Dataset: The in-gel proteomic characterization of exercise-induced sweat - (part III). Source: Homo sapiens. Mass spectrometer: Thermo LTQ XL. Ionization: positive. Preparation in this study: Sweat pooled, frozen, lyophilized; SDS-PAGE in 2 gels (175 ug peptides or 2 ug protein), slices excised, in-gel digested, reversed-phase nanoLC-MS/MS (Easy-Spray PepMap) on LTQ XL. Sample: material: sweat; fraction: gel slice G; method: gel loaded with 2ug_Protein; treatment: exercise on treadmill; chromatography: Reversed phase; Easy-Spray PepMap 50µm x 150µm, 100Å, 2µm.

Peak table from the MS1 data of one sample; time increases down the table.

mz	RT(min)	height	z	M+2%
889.065	22.24	4.4e4	-	-
865.060	22.37	5.8e5	1	46
462.084	22.37	4.9e5	1	14
474.976	22.37	3.5e5	-	-
915.032	22.37	2.4e5	-	-
473.969	22.37	2.1e5	-	-
435.073	22.37	7.6e4	-	-
904.117	22.37	6.7e4	-	-
421.081	22.37	6.5e4	-	-
522.000	22.37	6.3e4	-	-
439.088	22.37	4.5e4	-	-
1751.239	22.37	4.5e4	-	-
1491.147	22.37	4.4e4	2	-
863.090	22.50	1.9e6	1	-
842.111	22.50	9.8e5	-	-
1278.186	22.50	9.6e5	1	69
445.015	22.50	8.4e5	-	-
894.019	22.50	2.4e5	1	-
404.031	22.50	1.7e5	-	-
917.029	22.50	1.7e5	1	-
447.011	22.50	1.5e5	-	-
1307.123	22.50	1.5e5	-	-
906.032	22.50	1.5e5	-	-
1331.189	22.50	1.1e5	1	85
931.004	22.50	8.9e4	1	-
1286.130	22.50	8.5e4	-	-
466.025	22.50	7.1e4	-	-
1489.209	22.50	7.0e4	-	-
1288.116	22.50	6.3e4	1	66
1336.102	22.50	5.7e4	-	-
421.029	22.50	5.6e4	-	-
1314.070	22.50	5.6e4	1	-
1493.160	22.50	5.3e4	-	-
1681.211	22.50	4.9e4	1	79
1309.123	22.50	4.8e4	-	-
1280.633	22.50	4.7e4	-	-
574.992	22.50	4.6e4	-	-
1490.717	22.50	4.5e4	-	-
443.039	22.59	5.1e6	-	-
445.035	22.59	9.3e5	1	-
844.107	22.59	3.4e5	1	15
1261.160	22.59	2.5e5	1	59
1698.237	22.59	1.7e5	1	-
543.323	22.59	7.8e4	-	-
1413.100	22.59	7.3e4	-	-
867.096	22.59	6.6e4	-	-
441.029	22.59	6.6e4	2	-
1265.155	22.59	5.3e4	-	-
1351.051	22.59	4.9e4	-	-
1727.169	22.59	4.6e4	-	-
1288.617	22.59	4.5e4	2	-
1305.124	22.70	2.1e5	-	-
769.353	22.70	6.5e4	-	-
1283.139	22.80	2.9e5	1	-
650.056	22.80	1.5e5	2	-
1001.491	22.80	1.3e5	1	-
425.049	22.80	1.2e5	-	-
933.001	22.80	7.6e4	1	43
421.038	22.80	7.0e4	-	-
1489.709	22.80	6.3e4	2	-
1070.108	22.80	6.3e4	-	-
1284.641	22.80	5.7e4	-	-
929.994	22.80	5.1e4	-	-
484.973	22.80	5.1e4	-	-
1483.668	22.80	4.7e4	2	-
421.058	22.93	1.1e7	1	18
841.108	22.93	3.1e6	-	-
858.135	22.93	1.7e6	1	36
843.105	22.93	1.1e6	-	-
885.072	22.93	7.2e5	-	-
865.094	22.93	4.8e5	1	-
860.082	22.93	9.9e4	2	-
923.018	22.93	9.4e4	-	-
1705.183	22.93	9.1e4	1	44
916.033	22.93	7.8e4	-	-
1308.125	22.93	7.8e4	-	-
896.016	22.93	7.7e4	-	-
1281.633	22.93	6.8e4	-	-
475.978	22.93	6.1e4	-	-
1339.082	22.93	5.9e4	-	-
1694.690	22.93	5.3e4	-	-
862.080	22.93	4.7e4	-	-
908.027	23.05	6.7e4	-	-
1703.179	23.05	6.5e4	-	-
879.058	23.05	6.4e4	-	-
440.532	23.05	5.5e4	-	-
457.055	23.05	5.5e4	-	-
1071.607	23.05	4.8e4	2	-
444.043	23.18	6.3e5	-	-
465.022	23.18	5.2e5	-	-
438.084	23.18	3.4e5	-	-
513.312	23.18	2.9e5	-	-
887.070	23.18	2.5e5	1	-
403.047	23.18	1.7e5	1	23
1285.134	23.18	1.7e5	-	-
942.051	23.18	8.9e4	-	-
1264.160	23.18	5.9e4	-	-
855.527	23.18	5.7e4	-	-
1070.608	23.18	5.0e4	2	-
939.001	23.18	4.7e4	-	-
